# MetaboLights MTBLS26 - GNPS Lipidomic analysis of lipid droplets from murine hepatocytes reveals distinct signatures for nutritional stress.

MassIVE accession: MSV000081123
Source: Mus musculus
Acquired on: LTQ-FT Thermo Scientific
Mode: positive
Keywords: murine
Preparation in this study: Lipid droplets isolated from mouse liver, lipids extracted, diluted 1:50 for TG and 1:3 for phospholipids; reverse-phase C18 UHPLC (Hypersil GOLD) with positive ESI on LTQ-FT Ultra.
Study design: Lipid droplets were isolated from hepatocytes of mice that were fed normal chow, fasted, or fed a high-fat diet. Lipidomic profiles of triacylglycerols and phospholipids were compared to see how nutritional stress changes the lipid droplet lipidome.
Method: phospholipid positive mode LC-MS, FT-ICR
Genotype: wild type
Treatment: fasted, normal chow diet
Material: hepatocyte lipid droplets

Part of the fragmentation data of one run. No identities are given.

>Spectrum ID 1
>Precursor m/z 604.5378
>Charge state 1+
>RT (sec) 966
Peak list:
265.1627   1000;
339.2474   316;
247.1643   290;
266.1901   219;
321.2465   164;
529.4186   156;
264.2040   135;
149.0273   111;
319.1891   108;
340.2833   106;
530.4937   84;
163.0287   77;
248.1766   71;
263.1555   63;
177.0559   59;
547.4513   51;
341.2906   48;
320.1726   42;
323.2323   40;
151.0048   39;
245.2212   38;
586.4152   35;
322.2473   34;
165.0215   34;
191.0419   26;
173.0941   26;
511.4318   23;
303.2333   23
END

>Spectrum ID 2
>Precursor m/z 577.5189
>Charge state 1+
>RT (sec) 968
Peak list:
265.1877   1000;
313.1940   304;
247.1537   291;
239.0639   237;
321.3003   165;
134.9519   109;
503.4250   101;
163.0480   90;
149.0303   90;
137.0551   87;
150.9967   84;
165.1178   74;
264.1733   55;
177.1563   43;
221.1067   41;
297.1389   39;
236.9765   30;
152.9734   28;
295.1331   25;
191.0572   24;
303.2824   24
END

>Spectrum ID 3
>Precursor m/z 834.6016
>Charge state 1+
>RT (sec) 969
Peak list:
775.5115   1000;
774.6708   476;
550.6451   337;
649.8329   330;
524.5731   248;
448.9179   243;
395.0855   169;
693.7631   156;
651.6547   156;
236.9519   151;
816.4988   113;
506.3221   110;
317.3428   96;
650.6230   73;
580.3746   46;
555.3232   23;
487.2257   23
END

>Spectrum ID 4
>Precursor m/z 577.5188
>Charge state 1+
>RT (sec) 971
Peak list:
265.1872   1000;
313.2337   327;
247.1635   253;
239.0582   242;
321.2365   146;
503.4364   118;
149.0156   103;
134.9673   70;
150.9786   66;
165.0756   62;
163.0604   57;
136.9546   51;
264.2367   48;
221.1764   38;
153.1518   34;
303.2455   33;
297.1695   27;
191.1940   24;
323.2560   23;
179.1967   23;
521.4144   21;
558.4634   21;
295.3254   20
END

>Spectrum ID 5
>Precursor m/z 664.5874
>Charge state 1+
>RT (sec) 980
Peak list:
647.6683   1000;
608.4457   732;
629.4479   591;
350.9929   155;
450.2346   117;
367.4024   101;
629.9636   101;
339.2356   94;
477.2275   90;
362.1818   52;
491.4546   42
END

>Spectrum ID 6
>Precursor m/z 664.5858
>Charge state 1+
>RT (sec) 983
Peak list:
629.6016   1000;
647.4930   978;
337.4110   563;
608.1128   500;
408.2240   211;
609.4456   203;
342.3177   193;
286.9478   87;
367.2225   84;
463.2727   45
END

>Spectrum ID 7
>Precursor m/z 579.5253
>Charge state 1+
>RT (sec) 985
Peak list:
266.1889   1000;
265.1587   771;
267.2072   332;
239.0231   297;
248.1712   276;
314.2339   267;
247.1583   255;
240.0306   251;
313.2527   197;
148.9995   174;
322.1997   154;
135.0637   144;
505.4372   141;
504.3981   128;
151.0047   109;
163.0250   101;
165.0241   99;
150.0549   98;
321.1990   96;
249.2998   92;
315.1895   82;
135.9840   81;
241.0531   70;
136.9746   70;
221.1555   52;
166.0508   50;
152.1093   50;
164.1687   50
END

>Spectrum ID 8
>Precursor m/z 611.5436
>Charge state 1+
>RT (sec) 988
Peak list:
262.2943   1000;
264.2016   323;
187.1678   172;
239.2778   128;
519.3109   116;
593.2180   83;
277.0357   81;
495.5882   79;
274.9646   76;
265.3090   75;
498.4981   63;
266.0466   59;
175.0909   40;
173.1818   34;
417.3636   33;
551.3636   33;
373.2727   31;
592.3636   30
END

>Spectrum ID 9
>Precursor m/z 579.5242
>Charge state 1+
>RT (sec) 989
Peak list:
266.1857   1000;
265.1445   808;
267.2598   385;
248.1760   275;
240.0511   274;
239.0955   264;
247.1735   235;
314.2139   193;
322.2777   167;
134.9897   149;
505.3905   147;
149.0363   144;
151.0696   133;
315.2158   125;
321.2166   121;
249.1214   116;
313.2079   115;
165.0527   100;
150.1120   86;
323.2597   82;
163.0723   82;
136.9914   82;
504.3545   75;
177.9846   72;
241.1787   68;
135.9834   61;
221.1665   60;
223.0743   55
END

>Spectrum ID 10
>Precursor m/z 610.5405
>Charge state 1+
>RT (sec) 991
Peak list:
313.2250   1000;
262.1100   798;
575.3796   641;
337.2060   559;
593.4587   284;
264.3316   238;
592.7921   186;
331.0269   125;
339.2255   120;
310.7978   95;
311.3552   74;
355.1431   65;
245.2256   42;
354.1753   33;
262.9239   29;
221.1113   26;
161.0422   25;
147.0838   24
END

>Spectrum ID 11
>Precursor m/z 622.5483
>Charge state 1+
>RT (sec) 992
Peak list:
604.4775   1000;
339.2223   395;
530.5356   366;
603.4858   348;
340.2701   304;
529.4702   172;
548.3826   149;
265.1690   109;
266.2572   71;
512.4908   58;
547.3882   58;
283.1347   53;
247.2435   45;
586.5545   39;
284.2131   35;
342.3252   35;
341.2061   34;
248.2479   26;
321.3506   23
END

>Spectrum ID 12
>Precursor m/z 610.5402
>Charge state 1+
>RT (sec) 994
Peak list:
313.3395   1000;
575.4611   725;
262.2077   635;
337.1548   357;
264.3114   324;
593.4191   244;
355.0064   140;
312.8044   89;
311.0617   80;
592.4384   72;
263.2386   71;
330.9134   71;
369.4503   33;
518.6534   31;
371.0674   29;
526.6478   22;
341.0981   22;
484.4387   21;
326.7948   20
END

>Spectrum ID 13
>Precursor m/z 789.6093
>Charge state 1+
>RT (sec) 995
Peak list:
183.9679   1000;
184.9770   329;
186.0253   240;
186.9183   23
END

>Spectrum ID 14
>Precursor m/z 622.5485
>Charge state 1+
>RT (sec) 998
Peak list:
604.4900   1000;
530.4365   373;
339.2269   350;
340.2727   332;
603.4946   295;
529.4584   212;
265.1478   132;
548.5109   132;
547.4750   72;
266.2246   65;
247.1374   52;
512.5302   49;
284.2451   47;
283.1167   44;
341.3266   44;
342.2690   42;
338.2243   38;
248.3127   31;
337.3219   30;
586.4175   29;
511.3876   25
END

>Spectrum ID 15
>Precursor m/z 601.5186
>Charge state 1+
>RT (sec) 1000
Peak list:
319.1913   1000;
265.1951   890;
263.1525   740;
339.2441   607;
527.5217   468;
545.4169   356;
245.1639   354;
247.1250   279;
149.0291   265;
509.3944   264;
163.0362   202;
189.0757   177;
337.2152   177;
175.0099   159;
321.3515   151;
583.4421   134;
160.9700   131;
301.1796   111;
177.0397   107;
335.2057   97;
146.9834   95;
264.2364   88;
199.1456   73;
249.1684   70;
159.0584   68;
171.0093   67;
165.1109   67;
235.1771   66
END

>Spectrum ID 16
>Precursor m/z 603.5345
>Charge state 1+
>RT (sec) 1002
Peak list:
265.1644   1000;
339.1979   427;
247.1757   310;
529.4413   225;
319.2058   185;
321.2643   178;
263.1394   157;
341.2739   155;
149.0544   137;
262.2050   131;
162.9989   105;
584.5419   81;
264.1972   78;
165.0647   65;
585.4431   61;
245.1304   60;
177.0323   56;
151.0606   55;
191.1072   48;
511.3777   41;
187.0558   34;
547.4701   33;
323.2143   31;
195.1042   30;
161.0561   29;
159.0236   25;
267.0245   25;
145.0110   24
END

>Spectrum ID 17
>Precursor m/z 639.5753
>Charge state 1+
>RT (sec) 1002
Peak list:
339.2157   1000;
604.4980   864;
622.3637   702;
340.3258   639;
337.1882   292;
341.2742   277;
621.4532   244;
342.2218   188;
603.3878   173;
359.0694   103;
338.2288   72;
283.2352   32;
620.4274   30;
313.2129   27;
361.3483   22;
383.2892   22;
265.3333   22;
307.3439   20
END

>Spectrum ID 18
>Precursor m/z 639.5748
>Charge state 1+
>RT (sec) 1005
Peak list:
339.2906   1000;
604.4303   788;
622.4545   696;
340.2572   589;
341.2524   400;
621.5105   383;
603.4734   340;
337.1082   175;
342.2950   173;
338.2836   112;
359.2174   91;
311.1243   53;
620.6721   44;
263.1363   29;
383.1171   20
END

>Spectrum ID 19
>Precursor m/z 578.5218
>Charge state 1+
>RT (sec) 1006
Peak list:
265.1591   1000;
266.2108   466;
247.1888   309;
239.0468   293;
313.1956   243;
248.1855   150;
321.1859   144;
149.0376   134;
314.3145   133;
135.0080   97;
240.0734   96;
504.4424   82;
163.0385   73;
150.9982   72;
165.0516   69;
503.4230   68;
322.2478   68;
137.0166   54;
153.0746   45;
221.0219   41;
297.2608   35;
303.2553   34;
177.0478   34;
205.1808   30;
135.9693   29;
264.2498   28;
191.1647   28;
150.0341   27
END

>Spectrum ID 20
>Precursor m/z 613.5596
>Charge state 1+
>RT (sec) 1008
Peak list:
264.2719   1000;
265.2753   480;
596.6579   265;
262.2557   164;
207.2452   127;
327.3603   91;
595.7455   68;
487.5604   59;
539.4457   56;
314.3680   54;
579.0835   51;
521.2775   49;
457.1906   46;
313.2262   46;
277.2010   44;
186.1413   43;
173.0876   42;
331.1852   38;
390.4541   33;
392.2333   32;
161.1313   28;
329.4093   26;
582.4103   26;
320.3263   25;
317.2370   24;
557.4105   24;
485.4125   23
END

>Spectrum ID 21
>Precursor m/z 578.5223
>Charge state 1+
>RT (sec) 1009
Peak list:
265.1685   1000;
266.1699   460;
313.2151   272;
239.0666   271;
247.1740   223;
314.2301   153;
135.0071   131;
149.0304   122;
248.2225   121;
321.2013   116;
240.0765   106;
504.4852   82;
503.4237   81;
165.0888   81;
151.0343   80;
322.2552   78;
137.0043   75;
163.0007   69;
221.1019   54;
152.9939   38;
177.0410   38;
297.2364   34;
191.0753   32;
264.2081   30;
149.9908   27;
164.0337   25;
151.9850   24;
560.4998   23
END

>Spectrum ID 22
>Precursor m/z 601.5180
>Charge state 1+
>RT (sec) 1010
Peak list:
319.2194   1000;
265.1806   899;
263.1154   692;
339.2631   684;
527.4042   520;
545.4285   451;
245.1870   311;
337.2123   267;
247.1535   250;
509.4625   236;
148.9908   233;
163.0092   209;
161.0357   195;
175.0537   167;
321.1778   147;
583.3906   133;
177.0536   129;
189.1055   127;
146.9848   124;
301.1999   100;
158.9949   93;
173.0007   91;
249.1789   85;
145.0395   84;
264.2244   83;
151.1012   76;
164.9883   73;
156.9827   73
END

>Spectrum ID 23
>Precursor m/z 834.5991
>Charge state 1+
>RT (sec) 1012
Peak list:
775.3350   1000;
774.3358   379;
693.4333   224;
816.4172   124;
651.4566   114;
550.2795   87;
561.4929   75;
747.4528   64;
654.6901   62;
506.3263   59;
524.3362   58;
568.3533   56;
536.2188   53;
513.2610   41;
236.2186   35;
650.6121   32;
649.4435   30;
799.5389   27;
565.4485   27;
817.2378   26;
293.2765   24;
789.6572   22;
269.1267   22;
492.3397   22;
242.0176   21;
602.4348   21
END

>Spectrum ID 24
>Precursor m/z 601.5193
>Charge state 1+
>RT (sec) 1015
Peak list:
319.1972   1000;
265.1454   864;
339.2425   696;
263.1504   687;
527.4233   562;
245.1560   433;
545.4410   410;
337.2137   352;
149.0113   294;
509.3847   272;
163.0508   247;
175.0504   227;
247.2110   223;
161.0748   175;
177.0153   174;
321.1595   170;
147.0384   150;
301.2065   133;
583.6214   130;
264.2015   125;
189.0703   114;
145.0102   99;
213.0714   95;
235.0299   90;
171.0122   86;
283.2890   81;
172.9775   81;
317.2661   76
END

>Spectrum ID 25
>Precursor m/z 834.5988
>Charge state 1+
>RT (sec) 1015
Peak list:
775.5071   1000;
774.4606   329;
834.6094   254;
747.5085   241;
693.5829   161;
651.4278   155;
817.6653   130;
535.5275   88;
555.4287   87;
650.3761   81;
351.2719   80;
653.6771   78;
549.5558   68;
649.4425   67;
543.5205   61;
450.5439   60;
791.4568   59;
702.0152   51;
553.0687   49;
550.4075   49;
599.5782   47;
577.6644   45;
619.6255   40;
489.3004   38;
751.3926   37;
648.2336   36;
805.8892   35;
524.4577   35
END

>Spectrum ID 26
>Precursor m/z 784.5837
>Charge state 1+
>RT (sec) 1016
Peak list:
183.9805   1000;
724.4534   151;
725.1422   138;
741.5779   79;
604.6216   70;
725.7574   61;
185.1019   44;
502.4537   38;
210.2533   28;
501.4744   24;
463.0844   22;
410.3175   22;
289.1849   21
END

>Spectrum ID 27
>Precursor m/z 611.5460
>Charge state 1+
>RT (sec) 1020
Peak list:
593.4291   1000;
313.3172   834;
264.2753   804;
576.5090   744;
337.2196   711;
263.3098   667;
503.7266   347;
388.4462   339;
269.2336   331;
355.0446   300;
278.7791   296;
281.3183   245;
144.8564   227;
483.4179   221;
341.0574   216;
435.4203   207;
355.9597   191;
335.4154   185;
594.0481   180;
549.4979   178;
329.2027   176;
193.9556   159;
173.0909   108;
441.3636   100;
391.2727   89;
433.4546   88;
277.2727   86;
519.4545   86
END

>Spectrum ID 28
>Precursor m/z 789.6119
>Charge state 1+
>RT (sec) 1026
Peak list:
183.9621   1000;
184.9960   315;
185.9839   213;
187.0098   37
END

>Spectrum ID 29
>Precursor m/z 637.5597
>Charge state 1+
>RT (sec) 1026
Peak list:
602.4274   1000;
620.6876   497;
620.1478   407;
338.1294   219;
619.5020   164;
333.2361   147;
394.2346   144;
618.7667   121;
176.1300   83;
381.3187   70;
281.0909   40;
255.2727   38
END

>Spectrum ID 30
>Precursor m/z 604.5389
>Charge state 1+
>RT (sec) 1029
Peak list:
265.1883   1000;
264.2177   781;
339.2429   329;
247.1700   326;
586.4395   264;
266.1993   226;
321.2600   198;
529.4523   187;
319.1882   184;
263.1708   142;
340.2988   128;
149.0322   123;
341.2642   97;
163.0350   94;
530.4726   82;
245.2230   67;
177.0297   58;
165.0452   56;
320.2142   53;
248.1657   53;
547.4241   50;
151.0312   49;
191.2136   45;
574.4850   45;
282.2255   45;
322.2913   43;
585.4272   38;
323.2198   36
END

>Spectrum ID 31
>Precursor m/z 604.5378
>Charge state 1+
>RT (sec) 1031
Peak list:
265.1828   1000;
264.2299   812;
586.4301   343;
339.2244   323;
247.1741   304;
266.1937   228;
529.4483   200;
321.2029   180;
319.2079   178;
340.2600   138;
263.1551   134;
149.0155   133;
341.2577   107;
163.0299   89;
530.4752   80;
245.1699   75;
248.1989   72;
150.9897   64;
585.5502   63;
282.1879   62;
320.2213   59;
177.0583   53;
165.0462   53;
574.4166   42;
161.0716   37;
322.2257   36;
323.2638   35;
267.1287   34
END

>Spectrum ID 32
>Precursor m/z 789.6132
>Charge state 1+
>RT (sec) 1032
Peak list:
183.9714   1000;
184.9456   288;
185.9881   198;
187.0900   25
END

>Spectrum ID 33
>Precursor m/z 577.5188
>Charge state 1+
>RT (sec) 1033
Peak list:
265.1872   1000;
313.2449   364;
239.0526   298;
247.1621   263;
321.2372   171;
149.0490   116;
134.9951   115;
503.5303   103;
264.1795   100;
163.0268   91;
320.2334   80;
137.0822   66;
165.0330   65;
150.9847   62;
319.1524   61;
221.1926   54;
263.1385   48;
177.0854   43;
314.2543   41;
245.0891   39;
237.0511   30;
311.2773   30;
297.1407   29;
246.1702   27;
303.1439   26;
521.4272   25;
179.0502   25;
152.9155   24
END

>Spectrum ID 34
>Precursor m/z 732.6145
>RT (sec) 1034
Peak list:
715.5809   1000;
184.0913   604;
463.3702   402;
571.5124   244;
435.2646   193;
599.4214   157;
311.1036   77;
697.5447   75;
543.8734   58;
215.2085   53;
437.3248   52;
433.2453   37;
714.6796   37;
461.7567   36;
526.4418   34;
493.1912   34;
591.4307   32;
491.4692   32;
337.3656   30;
549.2892   29;
258.1766   27;
309.2712   24;
259.1333   24;
476.4674   22
END

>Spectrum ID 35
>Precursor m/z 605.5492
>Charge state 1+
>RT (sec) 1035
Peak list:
264.2117   1000;
265.1996   488;
586.4801   376;
266.1977   174;
587.4800   133;
247.2141   111;
340.2808   106;
293.2154   93;
341.3119   88;
574.3843   65;
282.2117   64;
149.0430   56;
267.1330   55;
339.2751   53;
530.5276   48;
248.1745   47;
321.2563   46;
531.4833   45;
163.1551   42;
263.2387   30;
319.2049   29;
322.2400   27;
320.2426   27;
177.0909   25;
575.4712   25;
349.3763   25;
151.0398   24;
275.2610   24
END

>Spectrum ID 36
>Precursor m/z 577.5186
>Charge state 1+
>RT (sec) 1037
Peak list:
265.2007   1000;
313.2341   374;
239.0548   289;
247.1883   283;
503.4056   151;
321.1846   145;
134.9843   116;
149.0059   109;
320.2071   100;
165.0524   98;
264.2421   96;
150.9918   77;
137.0305   75;
163.0583   75;
319.2243   72;
221.1718   62;
191.0661   48;
314.2347   46;
297.2800   41;
177.0816   40;
152.9831   35;
303.2032   34;
246.2858   32;
263.2551   32;
237.0990   32;
139.0521   25;
197.0833   24;
521.2704   23
END

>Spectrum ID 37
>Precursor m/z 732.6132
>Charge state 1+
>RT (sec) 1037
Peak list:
715.5680   1000;
571.4041   863;
183.9977   314;
461.4763   277;
435.4538   242;
463.4808   221;
599.4307   118;
697.5296   97;
547.4810   90;
496.2271   85;
434.8104   78;
437.1103   64;
603.7306   59;
270.9303   50;
575.6409   36;
404.9982   26;
275.1701   25;
573.5265   24;
679.8931   24;
517.1021   23;
261.0769   23;
264.9988   22;
171.8605   21;
364.0138   20
END

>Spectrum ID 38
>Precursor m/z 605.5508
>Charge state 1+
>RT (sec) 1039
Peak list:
264.2045   1000;
265.1937   500;
586.4512   371;
266.1783   132;
587.4437   131;
293.2137   118;
340.3161   116;
247.1742   113;
341.2647   90;
574.3963   60;
321.2422   59;
282.2129   57;
267.0970   54;
149.0210   51;
531.4645   50;
339.2484   48;
530.4525   47;
275.2827   34;
349.2287   31;
248.2071   31;
252.2244   29;
150.9932   28;
320.2395   28;
322.2276   28;
575.4916   27;
163.0402   27;
250.2231   25;
319.2186   22
END

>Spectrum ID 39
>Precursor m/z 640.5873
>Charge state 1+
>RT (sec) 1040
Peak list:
622.5728   1000;
359.3544   344;
360.3751   175;
605.5867   150;
361.2210   113;
367.2269   106;
339.2289   65;
604.4113   53;
312.1333   51;
166.1436   50;
300.2319   48;
418.2727   22
END

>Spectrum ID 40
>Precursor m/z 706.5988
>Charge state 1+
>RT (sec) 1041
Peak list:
689.4166   1000;
545.3609   915;
463.3574   910;
573.4355   615;
409.2445   562;
435.2297   499;
671.5465   228;
465.4518   227;
437.3278   195;
519.3358   141;
411.2416   106;
461.4161   91;
601.4943   76;
489.3103   72;
433.3530   67;
491.3519   57;
407.2281   51;
261.1797   46;
263.1028   39;
547.3042   38;
462.8105   31;
439.3709   29;
580.4377   25;
201.2555   25;
563.4296   24;
337.1317   22
END

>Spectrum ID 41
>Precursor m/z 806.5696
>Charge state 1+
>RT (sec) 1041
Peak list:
183.9512   1000;
747.3945   297;
651.3877   125;
789.4684   88;
623.5651   82;
461.3222   80;
264.1123   48;
550.2893   35;
665.5826   29;
311.2434   27;
788.6118   24;
644.6666   24;
283.3426   24;
532.5280   23;
619.3991   21;
576.5638   21
END

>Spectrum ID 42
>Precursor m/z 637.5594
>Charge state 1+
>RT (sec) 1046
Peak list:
602.5361   1000;
620.4619   439;
619.4410   406;
339.4206   226;
618.4238   163;
381.2299   81;
185.0463   75;
354.6760   72;
199.2305   70;
335.6763   64;
461.4955   59;
203.2279   54;
355.2727   37;
265.1818   36;
581.1818   30;
479.7273   29;
160.9091   29;
283.2727   29;
353.0000   28;
601.5455   26;
239.1818   25
END

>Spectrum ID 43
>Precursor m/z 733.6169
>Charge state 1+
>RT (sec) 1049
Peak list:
716.4756   1000;
572.4775   270;
464.3882   166;
436.2957   143;
571.4859   131;
435.2072   115;
463.3153   115;
698.5773   114;
600.6674   85;
437.2019   80;
715.8270   79;
184.1124   71;
599.6036   69;
462.3546   65;
438.4846   64;
574.6561   38;
546.3204   34;
461.4315   22;
518.4202   22;
440.3693   21;
460.2299   21
END

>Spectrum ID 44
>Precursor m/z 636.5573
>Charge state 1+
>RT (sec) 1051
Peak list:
619.4094   1000;
617.5795   971;
601.4803   780;
618.6345   557;
337.2817   515;
339.3643   317;
268.2661   158;
283.9915   154;
308.3657   120;
199.1043   110;
573.7706   95;
266.1689   92;
507.2245   84;
281.2247   70;
397.2284   65;
275.0427   60;
183.9561   43;
543.5455   35;
279.1818   30;
620.0000   25;
527.8182   23;
602.0000   21;
286.9091   21
END

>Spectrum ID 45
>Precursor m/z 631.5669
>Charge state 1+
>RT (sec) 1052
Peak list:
264.1907   1000;
612.4800   503;
265.2126   196;
613.4681   172;
600.5140   80;
262.1824   79;
293.1706   71;
282.2223   66;
557.4800   33;
367.2179   27;
366.3117   25;
349.3344   24;
601.5912   23;
408.3737   22;
252.2289   21;
247.1354   20;
275.2246   20
END

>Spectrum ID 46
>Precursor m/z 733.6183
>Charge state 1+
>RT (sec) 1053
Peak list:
716.4809   1000;
572.3942   303;
600.4514   161;
698.5920   152;
464.4645   147;
436.3025   143;
463.3416   77;
437.2932   73;
571.4122   66;
435.2595   49;
184.0553   45;
438.3977   44;
462.3919   35;
546.5096   31;
261.0923   27;
435.7959   27;
576.4438   23;
574.4664   23;
466.5599   22
END

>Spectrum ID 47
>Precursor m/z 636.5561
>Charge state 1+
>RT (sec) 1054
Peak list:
617.6031   1000;
619.6247   867;
601.4536   702;
337.1776   501;
618.4960   469;
339.3148   397;
619.1105   230;
269.2282   191;
368.4533   137;
268.2560   137;
354.3319   134;
282.3156   130;
264.3226   116;
283.3170   85;
543.4983   70;
198.8598   61;
266.3170   58;
304.6823   53;
353.2312   48;
583.7810   44;
199.9581   42;
293.3195   41;
275.3188   38;
380.0000   21;
605.4546   21;
379.2727   20;
295.2727   20
END

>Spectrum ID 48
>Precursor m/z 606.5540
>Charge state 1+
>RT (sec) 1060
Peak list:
265.2126   1000;
264.2320   507;
587.4665   350;
293.1820   260;
266.2304   238;
341.2720   176;
588.6018   141;
247.1772   139;
531.5060   92;
267.1891   90;
349.2806   84;
321.2156   74;
149.1383   65;
294.2045   64;
275.1593   61;
239.0616   56;
532.5153   49;
150.9898   49;
575.4675   49;
163.1181   47;
165.0402   45;
342.2494   37;
283.2305   37;
249.1460   35;
282.2073   35;
340.3228   33;
248.2029   31;
268.1383   27
END

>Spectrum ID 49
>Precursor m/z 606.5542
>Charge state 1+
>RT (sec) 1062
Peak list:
265.2087   1000;
264.2393   505;
587.4378   349;
293.2008   233;
266.2148   190;
341.3115   167;
247.1787   148;
588.5273   126;
267.1374   110;
321.2330   94;
531.4541   89;
149.0431   67;
275.2132   65;
349.2113   62;
239.0491   55;
165.0565   51;
150.9545   48;
163.0532   47;
294.2346   46;
340.3786   46;
575.4274   45;
282.2009   44;
532.5414   41;
283.2347   34;
249.1384   33;
342.2595   32;
248.1787   32;
323.3011   27
END

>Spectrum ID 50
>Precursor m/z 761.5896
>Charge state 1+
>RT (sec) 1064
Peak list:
183.9371   1000;
184.9553   151;
744.4808   105;
600.4841   36;
505.3566   21
END

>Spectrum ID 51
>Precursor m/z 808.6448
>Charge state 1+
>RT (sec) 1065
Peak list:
749.3662   1000;
625.5488   117;
463.2922   115;
791.5405   41;
511.3667   38;
184.0821   33;
646.6523   29;
567.3633   27
END
